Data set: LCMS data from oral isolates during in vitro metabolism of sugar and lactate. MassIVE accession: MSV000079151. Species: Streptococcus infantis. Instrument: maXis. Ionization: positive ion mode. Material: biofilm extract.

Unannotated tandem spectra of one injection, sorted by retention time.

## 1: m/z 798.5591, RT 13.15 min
mass/charge  int
=========================
129.9849     9.7
135.1042     10.0
136.1115     100.0
137.1149     12.8
146.9835     7.2
158.1121     8.4
158.9666     9.0
184.0745     17.0
226.9491     17.4
242.8481     9.8
243.9483     8.6
294.8838     9.8
326.9159     7.9
381.3041     8.1
394.8885     7.9
430.9095     7.5
466.5267     8.3
520.8265     7.8
527.8813     7.8
543.3572     9.0
620.8336     7.9
725.5433     10.4
727.5536     15.3
740.5555     7.8
794.6004     9.5
794.7800     7.8
795.4871     8.1
795.5387     13.2

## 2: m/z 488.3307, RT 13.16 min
mass/charge  int
=========================
90.9786      5.9
93.0672      5.6
158.9718     7.9
173.0728     4.1
216.9244     8.0
217.9203     4.9
226.9543     10.7
249.1505     4.5
256.2690     4.9
294.9353     5.3
319.1007     5.6
321.2410     3.6
352.8188     3.4
354.9679     4.9
376.9062     5.6
420.8872     8.8
421.9097     3.9
424.3250     4.6
447.2823     4.3
448.9591     5.5
451.3999     3.3
470.3522     3.4
471.8209     4.6
481.2573     5.7
486.3128     4.1
486.3572     5.1
486.4976     3.4
488.3309     100.0

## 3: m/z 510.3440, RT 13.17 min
mass/charge  int
=========================
158.9642     4.2
167.1006     5.1
200.9534     5.6
203.0438     5.4
226.9482     9.7
227.9458     4.8
234.9917     5.8
242.8390     5.2
254.2784     4.2
282.3074     5.7
299.8880     4.8
306.8904     4.3
342.8638     6.9
351.2057     7.1
372.8640     5.1
381.3355     5.2
399.9122     5.5
409.3159     5.6
441.3337     4.5
469.3686     4.6
492.5413     6.2
495.1168     4.6
507.5713     8.9
508.2126     5.1
508.3238     4.6
508.5800     100.0
508.7749     5.3
510.3430     28.5

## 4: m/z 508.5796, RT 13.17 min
mass/charge  int
=========================
135.0071     5.3
146.9692     5.7
158.9617     5.8
216.9196     5.2
217.1131     5.9
218.9233     5.0
226.9565     5.3
242.2841     4.7
245.9378     4.4
254.2435     6.2
256.3041     4.4
266.8517     5.3
268.2954     4.7
270.3228     4.2
295.0891     4.2
336.9271     4.4
374.2295     3.6
381.3239     4.2
382.2922     3.6
384.3223     4.5
492.5514     6.5
493.5422     5.8
504.8232     5.1
505.5165     4.2
506.3312     4.1
506.4790     4.2
506.5602     5.1
508.5804     100.0

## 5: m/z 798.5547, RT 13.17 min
mass/charge  int
=========================
124.9927     5.2
133.0716     4.9
135.0025     4.4
136.1113     100.0
137.1151     14.6
150.1274     4.4
184.0736     12.1
184.8851     4.9
211.2009     4.1
216.0499     4.6
226.9504     5.9
341.1671     4.1
349.8978     4.1
361.8592     3.9
378.9414     5.9
395.9065     4.1
398.8344     4.1
484.1038     4.3
495.2681     4.3
524.3439     4.3
551.7076     4.0
575.8398     4.5
601.1860     4.2
666.7497     4.6
676.9173     4.3
729.5164     4.5
778.6481     4.8
795.5623     4.8

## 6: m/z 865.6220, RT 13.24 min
mass/charge  int
=========================
150.1260     20.9
158.9642     10.8
202.0750     11.6
204.1727     20.2
226.9447     11.4
240.1420     10.5
244.9805     13.8
275.1636     13.2
305.1217     10.5
316.9889     16.7
393.2944     40.0
394.2977     27.5
398.8503     12.7
406.9437     11.9
439.2456     12.5
448.9760     10.5
494.5665     14.9
495.3004     47.5
496.3097     21.1
543.4899     16.5
544.5088     10.8
670.5580     11.4
679.6125     10.8
725.5644     17.4
726.7667     10.8
861.6770     11.4
863.6591     14.9
865.6227     100.0

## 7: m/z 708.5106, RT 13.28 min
mass/charge  int
=========================
184.0711     18.7
185.0744     6.6
186.0749     6.6
217.0778     7.6
363.1777     11.7
383.1334     6.9
437.1830     8.4
439.2047     18.5
440.2060     15.0
447.9389     7.2
475.3157     6.5
495.2624     100.0
496.2681     33.6
496.5663     6.7
501.8490     7.0
551.3290     70.2
552.3320     20.2
553.3306     11.7
564.5383     6.6
607.3902     22.5
608.3909     18.1
640.3796     6.6
663.4504     74.4
664.4548     47.3
665.4501     9.1
705.5806     15.6
706.5261     7.4
708.5067     90.6

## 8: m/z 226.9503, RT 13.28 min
mass/charge  int
=========================
140.0576     60.0
143.9590     43.3
145.9671     71.7
158.9586     91.6
166.1576     96.7
167.1442     81.7
183.9552     53.3
184.2090     63.3
186.1346     68.3
209.0831     63.3
210.1175     100.0
225.1389     38.3

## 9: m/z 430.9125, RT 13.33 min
mass/charge  int
=========================
90.9730      9.1
109.1027     9.1
121.0242     6.6
136.1057     9.3
158.9627     34.4
181.0304     8.2
226.9226     16.1
226.9513     100.0
227.7629     4.9
227.9585     8.5
265.9652     7.0
361.3260     9.9
362.9356     8.5
373.3335     11.8
393.2859     11.8
428.2869     8.0
429.3223     13.0

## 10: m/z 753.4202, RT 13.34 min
mass/charge  int
=========================
129.9972     10.0
150.1227     12.4
158.9619     19.3
164.0125     10.2
174.9554     11.2
200.9501     10.0
226.9548     19.5
229.1858     11.0
231.1121     10.2
231.2120     12.2
412.8513     10.2
413.2558     12.8
551.2550     11.4
587.5449     11.0
591.5900     12.8
682.4752     10.2
684.9159     11.0
685.0461     12.2
685.4353     100.0
686.4396     51.6
687.4402     16.3
688.6816     11.8
749.8688     12.8
750.5539     17.3
750.6161     16.5
750.7825     11.2
751.3142     11.2
751.6997     11.0

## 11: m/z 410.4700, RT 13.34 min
mass/charge  int
=========================
102.0888     5.1
150.1300     9.6
184.0732     30.7
185.8907     5.5
187.0756     9.8
206.8906     6.9
212.9866     8.2
214.2548     11.2
216.9243     7.6
218.9177     6.6
311.3487     6.9
324.8005     6.9
343.2550     7.8
367.2671     8.2
369.1996     4.6
394.3759     6.7
410.4693     100.0

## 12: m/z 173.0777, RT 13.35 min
mass/charge  int
=========================
135.1044     13.3
148.1127     7.8
156.1341     11.2
158.0992     11.8
159.1057     10.8
173.0757     100.0

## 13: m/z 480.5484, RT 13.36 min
mass/charge  int
=========================
131.1274     11.3
132.9914     11.8
158.9619     20.0
200.9536     12.0
214.2081     11.5
216.9169     11.1
226.9513     7.8
228.2316     12.2
228.2677     9.9
242.2820     13.9
245.0836     7.8
270.9805     11.3
274.8833     9.4
275.8940     11.1
276.9429     7.1
284.2907     7.8
344.9938     10.4
368.9662     11.3
381.3242     6.8
410.8034     7.1
413.2637     12.2
415.2810     10.6
419.1959     15.1
441.3020     17.7
456.3526     10.8
477.2580     14.1
478.4022     7.5
480.5479     100.0

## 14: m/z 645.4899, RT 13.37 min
mass/charge  int
=========================
129.9834     4.5
159.1148     5.0
186.1266     6.1
200.9538     4.9
226.9583     5.5
260.9417     4.6
284.2938     5.2
325.8015     4.4
342.8601     4.2
359.3195     6.7
378.8251     5.8
428.9456     4.3
430.9116     4.8
440.8739     4.3
442.8694     5.4
449.0139     6.3
506.9628     4.7
542.4858     4.4
545.7727     4.4
566.8914     4.5
579.3984     5.7
599.5036     5.0
606.4628     4.4
608.3464     4.6
608.4182     5.4
609.4120     5.2
642.6180     4.3
645.4924     100.0

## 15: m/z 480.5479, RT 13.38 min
mass/charge  int
=========================
165.9192     7.3
214.2545     12.3
216.9167     8.4
218.9204     8.4
226.2572     9.5
228.2735     8.0
229.2337     12.9
256.2621     15.9
258.2641     8.4
270.2796     8.6
277.9072     5.9
299.0028     8.6
329.0102     7.5
403.3543     8.0
409.9402     10.4
411.1742     6.4
413.2714     7.7
436.4429     7.0
439.2623     8.6
439.2915     13.9
441.2997     6.6
441.3462     9.8
448.3436     6.8
462.9531     6.4
477.0315     8.4
478.2276     7.0
478.3996     7.9
480.5518     100.0

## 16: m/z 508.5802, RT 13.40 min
mass/charge  int
=========================
226.9523     3.0
240.2592     2.1
243.9412     3.5
256.2614     3.5
256.2991     2.6
257.3086     2.5
261.1313     2.5
270.3154     9.7
270.9769     3.4
271.3112     2.3
297.0032     2.2
305.1460     2.7
306.8893     5.9
352.3927     2.5
371.8846     3.1
374.8765     4.2
382.2882     2.5
382.3311     2.5
388.8144     2.3
439.2757     3.6
439.3165     2.8
443.3009     3.2
447.3580     2.2
492.5446     2.4
505.5164     3.1
506.4610     2.7
506.5667     3.8
508.5805     100.0

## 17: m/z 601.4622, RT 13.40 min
mass/charge  int
=========================
189.0486     7.4
200.9477     8.9
216.9254     4.4
226.9513     14.2
270.9605     5.5
282.3107     5.9
285.2711     5.1
294.9591     6.2
311.9244     5.4
312.8143     4.2
346.7775     7.2
362.9275     4.6
394.8875     4.4
396.9185     7.1
399.0648     4.1
401.9366     6.1
402.6591     4.8
430.9181     5.3
436.4803     5.1
437.2390     6.5
462.8546     5.0
512.5301     5.5
529.1307     6.2
532.8408     4.7
598.5001     5.5
599.4566     8.0
599.5749     4.2
601.4639     100.0

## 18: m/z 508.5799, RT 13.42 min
mass/charge  int
=========================
116.0536     5.5
134.9993     5.7
155.1706     3.7
173.0729     3.7
200.9564     4.1
216.9257     5.0
249.1005     4.3
254.2930     8.6
256.2939     7.0
270.3082     3.7
324.9080     3.9
350.1885     4.2
371.1676     3.7
393.8977     3.8
418.8537     4.7
436.1855     4.1
439.1542     4.0
439.1876     5.3
439.3018     4.8
441.3257     4.1
449.8075     5.3
466.9618     3.7
468.3476     3.6
492.5792     5.1
493.5515     4.1
506.3227     4.5
506.4973     3.7
508.5810     100.0

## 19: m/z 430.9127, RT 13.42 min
mass/charge  int
=========================
150.1262     16.9
158.9613     19.8
171.9698     9.7
184.8852     9.5
197.9685     10.1
226.9509     100.0
228.1985     5.4
228.9507     13.7
294.9404     12.8
362.9320     12.4
364.8983     6.8
390.9526     8.1
391.2793     7.9
399.1845     8.3
414.9809     12.2
425.2976     15.1
428.2798     19.8
429.2139     8.8
429.2799     9.7
429.3176     6.8

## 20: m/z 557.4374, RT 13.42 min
mass/charge  int
=========================
135.0049     6.8
150.9749     4.6
158.9681     5.4
162.9360     6.4
200.9493     10.9
216.9231     5.8
219.0619     6.6
226.9495     4.7
243.9427     6.8
256.9610     6.7
270.9739     5.6
271.2852     5.7
284.9083     5.7
327.0856     6.3
352.8939     9.3
354.9023     6.3
372.9027     5.3
420.8846     19.0
421.8855     5.2
422.8753     4.3
474.9347     5.4
510.5500     6.9
511.4048     5.0
541.4809     4.6
544.5232     6.1
555.4120     4.5
555.5602     6.0
557.4374     100.0

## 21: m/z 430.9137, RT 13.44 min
mass/charge  int
=========================
90.9749      13.2
135.0050     6.1
150.1275     9.4
158.9614     26.3
175.9598     6.0
218.0352     9.6
226.9505     100.0
227.9566     7.4
230.9850     10.3
233.9071     7.4
320.8598     11.4
362.9356     6.3
363.8538     7.6
365.8762     8.5
390.3312     7.0
396.2793     9.2
427.3031     7.9
428.2965     9.9
428.3610     7.4
429.2182     6.5
429.3110     15.7

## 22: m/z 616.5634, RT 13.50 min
mass/charge  int
=========================
95.0825      5.9
135.0002     10.7
136.1102     5.3
198.1533     5.8
216.9197     5.9
226.9459     8.6
243.9444     4.0
265.9569     4.1
270.9738     7.3
310.3091     5.6
315.0007     4.9
333.2984     4.7
344.9455     6.8
404.8668     4.1
442.8863     5.8
478.8329     4.5
488.4532     5.9
517.8472     5.0
528.4170     4.8
548.7899     5.2
555.1772     4.1
557.5009     4.3
591.5386     4.3
598.7584     4.2
613.5734     6.1
613.9160     4.0
614.5478     4.0
616.5630     100.0

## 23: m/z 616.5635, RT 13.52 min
mass/charge  int
=========================
136.1118     5.0
137.1170     4.9
158.9632     3.5
173.0785     3.5
176.9698     4.3
191.0326     3.5
215.1823     3.2
218.9236     3.8
226.9517     6.7
277.1418     3.3
300.2814     3.3
310.3084     4.1
311.3020     5.0
342.9270     3.3
354.7997     4.1
411.8693     5.3
417.2384     3.7
422.9943     3.9
430.9064     3.2
431.9771     3.7
460.3282     4.3
560.1550     3.9
580.5544     3.9
599.5435     3.4
613.5322     4.6
614.4372     5.5
614.5521     4.3
616.5658     100.0

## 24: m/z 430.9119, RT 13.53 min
mass/charge  int
=========================
150.1276     8.8
158.9635     21.9
161.0490     11.0
226.9509     100.0
227.9602     12.3
250.0030     7.5
290.9604     11.0
295.9483     11.0
297.9958     8.1
330.2429     9.6
338.1854     9.2
386.4757     5.2
390.3470     9.6
416.2308     7.7
429.2843     5.0
429.3243     9.6

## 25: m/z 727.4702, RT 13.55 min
mass/charge  int
=========================
120.9717     15.9
128.9556     13.8
134.0932     12.8
135.0005     38.0
136.1104     13.8
146.9797     14.1
150.1268     24.6
216.9244     13.0
265.2389     11.8
274.9893     12.8
390.9610     14.1
408.1942     13.0
441.2928     11.8
532.9064     12.0
542.4891     26.0
546.0855     15.1
589.5422     12.2
658.5182     12.0
666.6124     12.6
667.4713     14.3
685.4338     100.0
686.4369     81.0
687.4316     16.7
695.7775     12.0
724.2327     13.2
725.4490     12.2
725.5637     51.0
727.4708     55.4

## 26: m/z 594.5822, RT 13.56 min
mass/charge  int
=========================
150.1301     13.2
226.9490     12.9
282.2812     10.7
301.2964     11.7
310.3144     100.0
311.3057     20.0
320.8708     10.7
321.3166     12.7
328.3212     33.4
329.3182     10.2
362.9360     10.7
391.9020     12.7
404.9276     12.4
430.9108     12.0
433.3228     10.7
480.5294     12.7
526.9230     13.9
528.8481     18.8
542.4360     12.0
544.1246     12.9
551.5032     13.2
552.5225     11.7
591.5688     17.1
592.4081     11.7
592.5007     15.1
592.5568     11.7
592.6440     11.2
594.5757     13.4

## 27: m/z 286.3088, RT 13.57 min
mass/charge  int
=========================
134.9994     18.0
177.1074     13.3
216.9204     16.8
217.0781     13.0
217.0977     12.8
217.1279     16.3
220.8743     12.8
240.1422     9.8
240.9139     7.0
261.8911     12.8
270.3092     11.0
273.1240     11.8
284.2955     38.4
284.3296     11.5
286.3094     100.0

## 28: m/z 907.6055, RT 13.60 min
mass/charge  int
=========================
132.9891     3.6
146.9742     3.5
216.9176     3.5
226.9477     10.6
243.9477     5.1
333.1897     4.6
441.3258     4.0
465.2961     100.0
466.2977     37.2
466.5422     5.2
467.3007     13.3
467.5483     6.0
468.5546     3.6
480.9042     4.4
540.9208     4.3
542.4958     3.5
566.8876     3.8
605.5523     3.5
654.6044     3.5
676.8715     4.0
702.8580     4.0
725.5609     3.6
770.8375     4.7
836.6548     5.2
837.6692     7.1
872.6028     3.5
904.6447     3.3
907.6141     5.8

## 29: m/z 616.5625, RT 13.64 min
mass/charge  int
=========================
136.1107     3.7
158.9613     2.0
204.1885     2.0
211.9364     1.9
216.9228     1.7
226.2486     1.7
226.9526     1.7
247.2476     1.8
276.9430     1.8
284.9153     1.6
309.9796     1.7
310.3120     3.5
311.2468     2.4
312.2413     1.6
332.2842     1.7
343.1259     1.7
362.9148     1.8
411.8651     2.2
447.1313     1.6
454.8065     1.9
542.4911     1.9
556.4399     2.4
592.8082     1.8
612.6450     1.8
613.4752     1.7
614.4543     2.1
614.5662     3.8
616.5629     100.0

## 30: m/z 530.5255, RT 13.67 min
mass/charge  int
=========================
175.0265     5.0
226.9537     13.6
227.1386     5.0
255.2349     4.5
258.9142     5.7
279.0302     4.3
326.9090     4.0
382.3589     5.7
391.9096     4.1
394.8958     4.8
395.1748     4.8
460.8835     4.4
460.9220     4.5
461.3921     4.7
462.4101     4.3
464.2351     4.4
464.9128     4.9
465.3026     4.7
469.2744     4.2
481.8869     6.7
482.5162     7.2
483.5310     4.4
489.4263     5.7
496.3723     4.1
527.3705     4.1
528.4292     5.1
528.5525     12.1
530.5267     100.0

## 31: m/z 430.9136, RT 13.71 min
mass/charge  int
=========================
150.0250     7.1
158.9633     18.3
159.1501     3.3
167.9920     6.1
188.9886     12.1
216.9226     6.1
226.9503     100.0
227.1924     4.4
235.9171     6.5
294.9422     4.9
349.1723     7.6
354.3421     4.5
362.9353     7.0
365.1264     5.5
383.9870     5.2
391.0036     6.3
414.2270     4.0
428.3154     6.0
429.2179     5.0
429.3128     12.5

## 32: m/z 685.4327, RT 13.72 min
mass/charge  int
=========================
134.9952     15.9
140.9566     14.9
150.1262     28.7
173.0755     18.8
200.9518     14.6
216.9226     22.7
226.9584     16.2
282.9867     11.7
310.8289     14.6
316.1392     13.0
343.1920     16.2
344.8787     12.3
357.1462     16.5
392.8475     11.7
416.3685     14.6
467.3401     12.8
498.2847     13.8
498.8802     12.5
508.5462     11.7
616.5584     19.1
617.5775     43.3
618.5702     13.6
619.5264     24.3
682.4123     13.0
682.6982     11.7
683.5123     13.3
683.6259     14.4
685.4308     100.0

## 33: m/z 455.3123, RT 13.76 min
mass/charge  int
=========================
136.0059     3.3
158.9620     5.4
167.9999     2.3
200.9622     3.2
226.9437     4.7
233.1165     3.3
252.8812     3.8
260.9453     2.5
299.1273     4.8
315.1587     5.8
318.0249     3.5
320.8635     3.3
329.1624     4.3
373.9684     2.0
384.2176     5.0
388.9328     3.3
412.3097     3.4
418.1781     4.2
430.8445     3.4
452.5058     3.9
453.2817     4.1
453.5215     3.1
455.3116     100.0

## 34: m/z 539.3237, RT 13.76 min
mass/charge  int
=========================
200.9526     26.2
252.2715     24.8
254.2788     18.6
256.2630     12.0
264.2653     100.0
265.2666     27.1
270.9727     11.5
282.2725     30.4
336.8363     13.5
336.9289     22.4
406.9484     12.0
441.2119     14.6
454.9807     13.3
471.2425     14.6
497.2809     33.3
499.2718     43.7
500.2813     13.7
502.2872     16.6
502.4909     14.9
503.5146     15.7
520.5023     46.6
521.5103     19.1
536.5743     22.4
536.6165     41.5
537.4108     13.1
537.4786     18.0
537.6122     31.3
539.3221     31.5

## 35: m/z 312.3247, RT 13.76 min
mass/charge  int
=========================
107.9665     9.1
150.1276     9.1
151.1242     9.6
162.0887     10.3
225.0438     7.2
226.9527     8.4
242.8549     5.8
268.3008     4.2
283.1746     12.6
297.1513     10.9
298.1385     7.5
298.1952     5.1
310.1279     7.7
310.3098     8.1
312.3252     100.0

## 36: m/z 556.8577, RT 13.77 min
mass/charge  int
=========================
158.9583     36.8
181.0197     21.9
200.9566     22.4
216.9193     78.6
217.0842     27.9
217.1105     22.4
218.9296     22.9
226.9511     44.8
256.9229     26.9
270.9709     27.4
284.0863     21.9
284.9161     32.3
336.9240     30.3
352.8960     68.7
353.0848     20.9
353.9043     20.9
362.9183     27.4
366.1581     20.4
420.8818     25.9
422.8878     27.4
441.9325     30.3
467.9906     27.4
469.5203     25.9
491.0789     23.9
505.1281     21.4
508.5477     100.0
509.5456     37.3
554.3094     30.3

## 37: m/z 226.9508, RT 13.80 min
mass/charge  int
=========================
95.0827      100.0
117.9784     86.6
133.0948     40.3
142.1574     97.0
143.9618     62.7
148.9595     70.1
158.9621     67.2
161.9697     68.7
166.0606     47.8
166.1580     68.7
167.1472     94.0
184.2062     53.7
185.1047     92.5
208.1695     56.7
210.1065     59.7
225.1335     68.7
225.2022     73.1

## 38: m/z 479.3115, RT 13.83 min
mass/charge  int
=========================
216.9245     5.9
217.1067     9.4
218.9207     15.3
225.7849     5.9
228.2307     6.8
242.2876     8.2
243.0285     8.3
256.2597     5.5
257.0378     8.8
260.9549     7.1
267.0895     9.7
271.0527     6.8
274.0163     5.5
284.2976     7.9
312.0831     8.8
314.0833     5.5
317.1666     6.8
332.1770     6.9
342.7685     7.7
364.9024     6.8
406.3583     9.7
419.1758     7.9
458.3917     8.9
464.4409     8.2
477.2365     5.7
477.3235     8.3
477.4409     7.2
479.3146     100.0

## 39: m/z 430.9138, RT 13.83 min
mass/charge  int
=========================
90.9920      4.6
135.1114     5.9
158.9627     11.0
197.1322     6.9
202.1291     6.6
225.0110     5.6
226.9500     100.0
227.9612     8.4
249.9904     4.8
265.9620     6.9
270.8430     3.5
288.2745     7.3
293.1747     4.6
293.1985     3.4
304.9797     6.2
319.9337     4.8
360.9781     6.2
362.7575     6.5
362.9281     4.5
378.2681     5.2
381.0291     12.0
390.1780     5.2
393.3056     6.5
399.1808     5.9
406.8921     5.6
428.3605     6.0
429.2472     6.0
429.3084     12.4

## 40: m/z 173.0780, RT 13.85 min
mass/charge  int
=========================
131.0590     7.0
135.1031     5.1
158.0973     6.8
159.0899     9.2
160.1085     6.6
171.0940     7.4
173.0778     100.0

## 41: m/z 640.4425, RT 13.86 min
mass/charge  int
=========================
135.0003     9.9
136.1120     18.6
210.0255     7.2
218.9161     8.0
234.9522     8.6
241.9685     7.5
247.8174     7.8
265.9456     9.1
302.9773     9.6
310.3136     8.0
328.3191     16.8
329.3184     14.8
330.3186     8.7
401.9276     8.1
467.9084     7.4
474.2366     8.4
514.8989     8.0
571.4833     8.4
580.4294     8.1
594.5714     13.6
595.5883     11.3
596.4915     9.3
597.5857     7.4
599.5236     7.7
636.4180     9.6
638.4496     9.4
638.6743     11.0
640.4420     100.0

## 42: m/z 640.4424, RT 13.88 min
mass/charge  int
=========================
136.1131     14.7
150.1268     15.1
158.9640     24.2
218.9248     10.2
226.9515     17.0
242.9606     8.3
265.9623     8.7
282.2747     8.3
283.2656     9.2
284.9135     13.1
310.3081     13.4
336.9283     11.8
432.3583     10.0
435.9287     8.3
437.8922     10.2
472.8949     9.0
474.3936     8.7
474.9486     8.2
504.9274     8.3
511.3788     8.5
555.8024     8.8
573.5273     8.7
594.5541     10.2
595.5830     13.9
601.5421     8.2
637.3434     9.0
637.5469     11.5
640.4472     100.0

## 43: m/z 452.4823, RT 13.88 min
mass/charge  int
=========================
190.0438     7.7
216.9231     8.7
226.9559     16.7
228.2289     28.8
228.9452     7.8
229.2374     6.3
247.0133     7.7
258.2648     7.2
261.1353     8.4
284.2946     7.4
298.3261     5.5
339.2114     8.7
361.2622     4.9
393.2943     4.3
394.2066     4.4
408.4558     4.4
409.1681     8.1
413.2604     4.4
449.3737     5.2
449.9519     4.8
450.1165     7.5
450.2221     6.6
450.4333     6.8
452.4835     100.0

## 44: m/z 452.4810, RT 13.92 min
mass/charge  int
=========================
111.0802     3.8
145.1436     2.9
189.0569     3.7
200.2001     5.6
216.9285     2.5
228.2287     21.1
230.2375     4.6
243.2920     4.7
249.9177     3.9
256.2584     9.0
284.2939     4.4
300.3224     3.5
312.3218     3.8
320.8559     2.6
340.3558     2.4
349.2652     5.7
405.3074     4.0
414.2633     4.0
422.7482     3.2
423.6858     2.7
450.1239     2.8
450.3604     2.3
450.4237     3.4
452.4808     100.0

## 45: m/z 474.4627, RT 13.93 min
mass/charge  int
=========================
115.0757     16.6
135.0040     25.0
136.0034     11.2
152.9965     10.6
170.9663     8.1
172.0010     8.5
173.1331     12.8
200.9478     26.7
227.9549     8.3
268.9594     12.8
270.9740     31.9
271.9673     10.4
303.2093     7.9
307.1194     8.1
310.2992     9.3
310.3272     15.3
336.9325     20.5
338.9650     11.4
364.1723     10.6
375.1889     10.8
404.9669     11.0
433.2722     8.9
470.1408     11.8
471.3309     16.8
472.2707     10.4
472.3409     16.4
472.4960     17.0
474.4632     100.0

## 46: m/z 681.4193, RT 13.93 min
mass/charge  int
=========================
135.0005     16.9
147.1164     40.3
150.1266     100.0
151.1322     13.5
159.1174     15.8
168.9917     13.9
204.0575     12.4
226.9482     15.6
258.9715     12.4
269.0116     12.6
270.9868     13.3
271.9789     13.7
325.0742     26.3
345.1673     21.8
381.1336     25.0
389.3052     12.9
401.2246     12.2
410.8528     17.3
423.2681     15.0
547.0988     12.6
616.5638     16.3
617.5120     12.6
654.8194     12.9
663.5521     12.2
677.5078     15.0
678.4549     15.0
678.5977     13.5
681.4175     87.4

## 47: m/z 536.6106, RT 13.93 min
mass/charge  int
=========================
111.1137     8.4
135.0036     9.3
136.1125     9.4
158.9632     12.1
201.0466     7.4
226.9544     9.3
240.0928     8.1
240.2809     9.4
254.2848     10.6
265.9584     13.5
270.3124     10.4
271.2556     8.4
282.3212     9.3
284.2920     21.0
329.1728     11.1
354.9604     8.8
360.9512     6.8
469.3271     100.0
470.3310     22.1
471.3333     8.6
472.0847     6.9
483.5216     6.8
492.5486     16.7
493.5688     7.1
531.5371     6.3
534.3749     6.8
535.0520     7.6
536.6169     32.4

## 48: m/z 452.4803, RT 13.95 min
mass/charge  int
=========================
102.0928     6.0
181.1642     3.3
200.1897     4.2
202.2025     6.6
215.2172     3.0
216.9227     4.3
226.0569     3.3
228.2282     23.1
229.2339     4.7
256.2644     9.2
257.2656     3.7
298.3049     5.7
298.3290     3.4
312.3150     5.1
317.9147     2.2
324.3199     3.8
368.4044     3.8
371.1791     4.4
383.0284     5.5
405.1594     4.6
407.9082     2.8
413.1666     2.5
449.4319     4.1
449.5037     2.5
450.3607     3.2
452.4824     100.0

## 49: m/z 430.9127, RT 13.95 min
mass/charge  int
=========================
129.9881     7.4
140.9732     10.2
150.1256     8.3
151.1314     9.8
158.9637     25.8
169.8181     5.0
171.1903     8.7
193.0818     12.9
216.9198     8.7
226.9518     100.0
228.9508     11.4
243.9414     9.2
261.1381     11.8
293.8701     4.2
305.1498     8.9
362.9355     9.0
365.9941     6.6
373.3718     6.6
391.3698     8.3
428.2167     7.6
428.4432     5.2
428.7440     11.4
429.1562     6.5
429.2758     7.4
429.3110     7.6

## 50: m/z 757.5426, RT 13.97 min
mass/charge  int
=========================
107.9602     6.5
134.0976     7.0
150.1255     24.5
152.1387     5.6
164.1373     9.9
216.9227     6.1
236.1631     8.8
277.2045     6.2
294.9355     6.8
301.2442     5.9
304.9760     5.6
307.2847     5.5
311.9423     5.8
316.2639     8.8
422.8508     6.0
469.3266     7.4
482.8263     6.1
532.4601     6.0
584.8153     6.2
608.8624     7.6
632.8081     6.7
712.3807     59.2
713.3904     26.1
753.4356     7.2
754.5233     15.0
754.6926     5.7
755.5294     7.3
757.5387     100.0

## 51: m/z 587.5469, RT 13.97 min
mass/charge  int
=========================
135.0036     10.0
150.1299     7.6
158.9594     6.1
200.9517     7.8
216.9139     8.6
226.9495     4.6
228.9538     7.8
254.8851     5.3
258.9108     6.6
287.1536     5.9
309.3360     4.7
315.1881     4.6
321.1342     5.5
336.2847     4.7
336.9310     5.8
354.8894     5.7
472.8896     5.9
516.5847     7.4
545.4664     7.7
548.0259     6.9
558.2721     5.9
582.3152     5.8
583.4925     4.7
584.5246     6.9
585.4763     31.3
585.5215     9.6
585.6225     7.0
587.5471     100.0
